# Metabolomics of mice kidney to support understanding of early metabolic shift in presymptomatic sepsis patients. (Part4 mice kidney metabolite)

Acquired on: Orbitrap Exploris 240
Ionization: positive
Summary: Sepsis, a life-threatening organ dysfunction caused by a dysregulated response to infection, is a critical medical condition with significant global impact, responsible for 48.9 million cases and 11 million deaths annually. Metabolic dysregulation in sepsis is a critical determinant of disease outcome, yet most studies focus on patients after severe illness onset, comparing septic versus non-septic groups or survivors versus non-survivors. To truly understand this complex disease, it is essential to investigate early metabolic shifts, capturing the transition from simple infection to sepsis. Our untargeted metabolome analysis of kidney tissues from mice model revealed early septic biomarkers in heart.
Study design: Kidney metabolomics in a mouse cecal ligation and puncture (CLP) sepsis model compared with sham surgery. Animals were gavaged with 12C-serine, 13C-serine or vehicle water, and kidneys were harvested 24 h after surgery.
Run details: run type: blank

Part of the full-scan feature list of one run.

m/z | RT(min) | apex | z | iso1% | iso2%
128.131 | 5.52 | 5.3e7 | 1 | 8 | -
127.125 | 5.52 | 1.2e7 | - | - | -
173.130 | 5.52 | 1.0e7 | - | - | -
196.118 | 5.52 | 4.8e6 | 1 | 10 | -
574.314 | 5.52 | 3.0e6 | 1 | 27 | 13
157.110 | 5.52 | 2.3e6 | 1 | 12 | -
274.061 | 5.52 | 1.6e6 | 1 | 11 | 9
401.185 | 5.52 | 1.4e6 | 1 | 23 | 19
573.306 | 5.52 | 1.2e6 | - | - | -
156.104 | 5.52 | 1.0e6 | - | - | -
347.266 | 5.52 | 1.0e6 | 1 | 22 | -
137.087 | 5.52 | 9.0e5 | 1 | 5 | -
746.436 | 5.52 | 8.7e5 | 1 | 47 | 16
596.295 | 5.52 | 8.5e5 | - | - | -
126.118 | 5.52 | 8.2e5 | - | - | -
601.273 | 5.52 | 7.8e5 | 1 | 44 | 24
823.345 | 5.52 | 6.7e5 | 1 | 55 | 28
611.761 | 5.52 | 6.5e5 | - | - | -
801.362 | 5.52 | 5.9e5 | 1 | 36 | -
812.353 | 5.52 | 5.8e5 | 2 | 70 | -
600.771 | 5.52 | 5.6e5 | - | - | -
80.049 | 5.54 | 6.1e5 | - | - | -
118.086 | 5.61 | 9.9e5 | - | - | -
132.958 | 5.66 | 1.0e6 | - | - | -
195.123 | 5.67 | 6.1e6 | 1 | 8 | 1
89.060 | 5.67 | 6.6e5 | 1 | 4 | -
133.086 | 5.67 | 5.9e5 | 1 | 5 | -
132.958 | 5.75 | 1.0e6 | - | - | -
118.086 | 5.75 | 9.3e5 | - | - | -
150.969 | 5.75 | 6.0e5 | - | - | -
80.049 | 5.75 | 5.5e5 | - | - | -
118.086 | 5.78 | 9.6e5 | - | - | -
117.959 | 5.85 | 6.6e5 | - | - | -
150.969 | 5.87 | 6.6e5 | 1 | 2 | -
69.045 | 5.90 | 6.4e5 | - | - | -
253.128 | 5.91 | 5.9e5 | - | - | -
132.958 | 6.00 | 1.2e6 | - | - | -
239.149 | 6.01 | 5.0e6 | 1 | 11 | 1
132.958 | 6.12 | 1.2e6 | - | - | -
225.121 | 6.12 | 6.7e5 | 1 | 9 | -
159.065 | 6.15 | 4.1e6 | 1 | 8 | -
199.058 | 6.16 | 2.2e6 | 1 | 7 | -
117.055 | 6.16 | 7.5e5 | - | - | -
316.212 | 6.17 | 5.1e5 | 1 | 17 | -
117.055 | 6.18 | 1.5e6 | 1 | 5 | -
155.154 | 6.20 | 6.2e6 | 1 | 10 | -
283.175 | 6.22 | 2.6e6 | 1 | 13 | -
300.202 | 6.22 | 2.1e6 | 1 | 13 | -
130.159 | 6.35 | 1.9e6 | 1 | 8 | -
114.091 | 6.36 | 1.5e6 | 1 | 6 | -
344.228 | 6.37 | 3.6e6 | 1 | 16 | 2
327.201 | 6.37 | 1.1e6 | 1 | 14 | -
272.186 | 6.38 | 8.5e5 | 1 | 15 | -
402.233 | 6.43 | 7.4e5 | 1 | 16 | -
388.254 | 6.49 | 5.5e6 | 1 | 18 | 3
132.958 | 6.49 | 1.3e6 | - | - | -
205.083 | 6.49 | 1.1e6 | 1 | 11 | -
117.070 | 6.49 | 8.5e5 | 1 | 10 | -
371.228 | 6.49 | 5.4e5 | 1 | 17 | -
227.175 | 6.51 | 3.6e6 | 1 | 12 | -
174.149 | 6.53 | 8.0e5 | 1 | 9 | -
132.958 | 6.56 | 1.2e6 | - | - | -
432.280 | 6.58 | 2.8e6 | 1 | 21 | 4
476.307 | 6.65 | 2.3e6 | 1 | 23 | 4
520.333 | 6.72 | 2.0e6 | 1 | 23 | -
275.113 | 6.72 | 6.7e5 | 1 | 12 | -
340.260 | 6.75 | 5.8e5 | 1 | 18 | -
315.105 | 6.77 | 5.9e5 | - | - | -
564.359 | 6.78 | 1.5e6 | 1 | 29 | -
132.958 | 6.78 | 1.3e6 | - | - | -
170.118 | 6.84 | 3.5e6 | 1 | 9 | -
608.386 | 6.84 | 9.8e5 | 1 | 28 | -
210.110 | 6.84 | 7.3e5 | 1 | 9 | -
188.128 | 6.84 | 6.5e5 | - | - | -
172.133 | 6.87 | 2.4e6 | 1 | 10 | -
194.115 | 6.87 | 2.1e6 | 1 | 6 | -
226.141 | 6.87 | 1.2e6 | 1 | 12 | -
155.107 | 6.87 | 1.2e6 | 1 | 9 | -
652.412 | 6.87 | 6.9e5 | 1 | 32 | -
173.117 | 6.87 | 6.6e5 | 1 | 11 | -
159.065 | 6.90 | 5.5e6 | 1 | 8 | -
236.113 | 6.90 | 4.3e6 | 1 | 10 | -
267.132 | 6.90 | 2.3e6 | 1 | 13 | -
200.128 | 6.90 | 1.7e6 | 1 | 11 | -
245.150 | 6.90 | 5.9e5 | - | - | -
217.107 | 6.92 | 1.7e6 | 1 | 11 | -
276.181 | 6.95 | 1.1e6 | - | - | -
379.249 | 6.95 | 6.4e5 | 2 | 35 | -
132.958 | 6.97 | 1.5e6 | - | - | -
401.262 | 6.98 | 8.0e5 | 2 | 40 | -
933.407 | 6.98 | 5.9e5 | - | - | -
320.207 | 7.00 | 1.2e6 | 1 | 15 | -
423.275 | 7.01 | 8.5e5 | 2 | 43 | -
445.288 | 7.04 | 9.5e5 | 2 | 45 | -
467.302 | 7.06 | 9.0e5 | 2 | 47 | -
203.121 | 7.06 | 8.2e5 | 1 | 10 | -
364.233 | 7.06 | 6.0e5 | - | - | -
489.315 | 7.09 | 8.9e5 | 2 | 51 | -
845.966 | 7.09 | 7.5e5 | - | - | -
769.244 | 7.09 | 6.5e5 | - | - | -
769.334 | 7.09 | 6.4e5 | - | - | -
769.061 | 7.09 | 6.3e5 | - | - | -
769.152 | 7.09 | 6.2e5 | - | - | -
846.067 | 7.09 | 5.9e5 | - | - | -
845.866 | 7.09 | 5.1e5 | - | - | -
511.328 | 7.10 | 9.4e5 | 2 | 42 | -
88.021 | 7.10 | 9.4e5 | - | - | -
241.204 | 7.11 | 3.1e6 | 2 | 31 | -
533.341 | 7.12 | 8.8e5 | 2 | 60 | -
159.065 | 7.14 | 2.7e6 | 1 | 9 | -
366.176 | 7.14 | 1.2e6 | - | - | -
219.138 | 7.14 | 7.9e5 | - | - | -
335.134 | 7.14 | 5.6e5 | - | - | -
280.238 | 7.14 | 5.4e5 | - | - | -
352.160 | 7.15 | 2.8e7 | 1 | 15 | 3
275.113 | 7.15 | 1.4e7 | 1 | 12 | 2
357.116 | 7.15 | 6.5e6 | 1 | 17 | -
229.227 | 7.15 | 9.5e5 | - | - | -
373.090 | 7.15 | 9.2e5 | - | - | -
555.354 | 7.15 | 8.0e5 | 2 | 59 | -
577.367 | 7.16 | 6.7e5 | 2 | 63 | -
223.130 | 7.17 | 5.2e5 | - | - | -
209.201 | 7.18 | 6.5e6 | 1 | 14 | -
599.380 | 7.18 | 5.5e5 | 2 | 60 | -
621.393 | 7.19 | 5.5e5 | - | - | -
218.211 | 7.21 | 4.3e7 | 1 | 13 | -
251.185 | 7.21 | 2.0e6 | 1 | 16 | -
262.218 | 7.21 | 5.4e5 | - | - | -
177.112 | 7.23 | 1.3e6 | - | - | -
103.039 | 7.23 | 1.2e6 | - | - | -
183.078 | 7.25 | 2.8e6 | - | - | -
155.047 | 7.25 | 1.1e6 | - | - | -
262.238 | 7.25 | 1.1e6 | - | - | -
199.094 | 7.25 | 8.9e5 | - | - | -
216.196 | 7.26 | 2.8e6 | - | - | -
198.185 | 7.26 | 7.4e5 | - | - | -
161.096 | 7.27 | 3.5e6 | 1 | 11 | -
88.021 | 7.27 | 1.1e6 | - | - | -
179.107 | 7.27 | 9.0e5 | - | - | -
231.207 | 7.28 | 2.0e6 | - | - | -
211.094 | 7.28 | 9.4e5 | - | - | -
151.112 | 7.28 | 7.1e5 | - | - | -
223.130 | 7.28 | 6.3e5 | - | - | -
202.144 | 7.28 | 5.3e5 | - | - | -
174.185 | 7.29 | 6.4e6 | - | - | -
367.238 | 7.30 | 2.3e6 | 1 | 25 | -
819.156 | 7.30 | 5.2e5 | - | - | -
234.206 | 7.31 | 2.3e7 | 1 | 12 | -
89.060 | 7.31 | 4.5e6 | - | - | -
101.096 | 7.31 | 1.7e6 | - | - | -
819.267 | 7.31 | 5.8e5 | - | - | -
163.133 | 7.32 | 1.5e7 | 1 | 9 | -
107.070 | 7.32 | 6.5e6 | - | - | -
172.133 | 7.32 | 1.6e6 | - | - | -
227.125 | 7.32 | 1.5e6 | - | - | -
185.115 | 7.32 | 9.4e5 | - | - | -
155.107 | 7.32 | 7.5e5 | - | - | -
195.099 | 7.32 | 5.6e5 | - | - | -
83.085 | 7.32 | 5.4e5 | - | - | -
211.094 | 7.35 | 7.4e5 | - | - | -
129.091 | 7.35 | 7.2e5 | - | - | -
198.149 | 7.36 | 1.1e6 | - | - | -
171.149 | 7.38 | 3.1e7 | 1 | 10 | -
322.210 | 7.38 | 4.9e6 | 1 | 15 | -
300.228 | 7.38 | 3.9e6 | - | - | -
255.207 | 7.38 | 2.6e6 | - | - | -
89.071 | 7.38 | 1.6e6 | - | - | -
232.191 | 7.38 | 8.3e5 | - | - | -
177.127 | 7.38 | 8.2e5 | - | - | -
186.149 | 7.38 | 5.2e5 | - | - | -
200.164 | 7.39 | 5.9e6 | 1 | 11 | -
254.173 | 7.39 | 3.2e6 | 1 | 13 | -
222.146 | 7.39 | 2.0e6 | - | - | -
207.159 | 7.39 | 1.9e6 | - | - | -
183.138 | 7.39 | 1.1e6 | - | - | -
201.148 | 7.39 | 6.1e5 | - | - | -
95.085 | 7.40 | 9.9e5 | - | - | -
113.096 | 7.40 | 5.1e5 | - | - | -
289.212 | 7.41 | 9.9e5 | - | - | -
350.181 | 7.43 | 1.9e6 | - | - | -
355.137 | 7.43 | 1.0e6 | - | - | -
273.133 | 7.43 | 6.2e5 | - | - | -
309.227 | 7.47 | 7.9e5 | - | - | -
255.157 | 7.48 | 6.0e5 | - | - | -
771.037 | 7.49 | 8.1e5 | - | - | -
642.698 | 7.49 | 6.5e5 | - | - | -
770.836 | 7.49 | 6.0e5 | - | - | -
187.126 | 7.55 | 1.2e7 | 1 | 10 | -
88.021 | 7.55 | 6.2e5 | - | - | -
212.164 | 7.56 | 1.1e6 | - | - | -
214.090 | 7.57 | 3.0e6 | - | - | -
236.072 | 7.57 | 7.6e5 | - | - | -
158.027 | 7.57 | 6.8e5 | - | - | -
197.151 | 7.58 | 8.0e5 | - | - | -
109.065 | 7.58 | 5.5e5 | - | - | -
364.197 | 7.59 | 7.7e6 | 1 | 17 | -
369.152 | 7.59 | 4.0e6 | - | - | -
287.149 | 7.59 | 2.3e6 | - | - | -
214.180 | 7.59 | 1.9e6 | - | - | -
347.170 | 7.59 | 1.2e6 | - | - | -
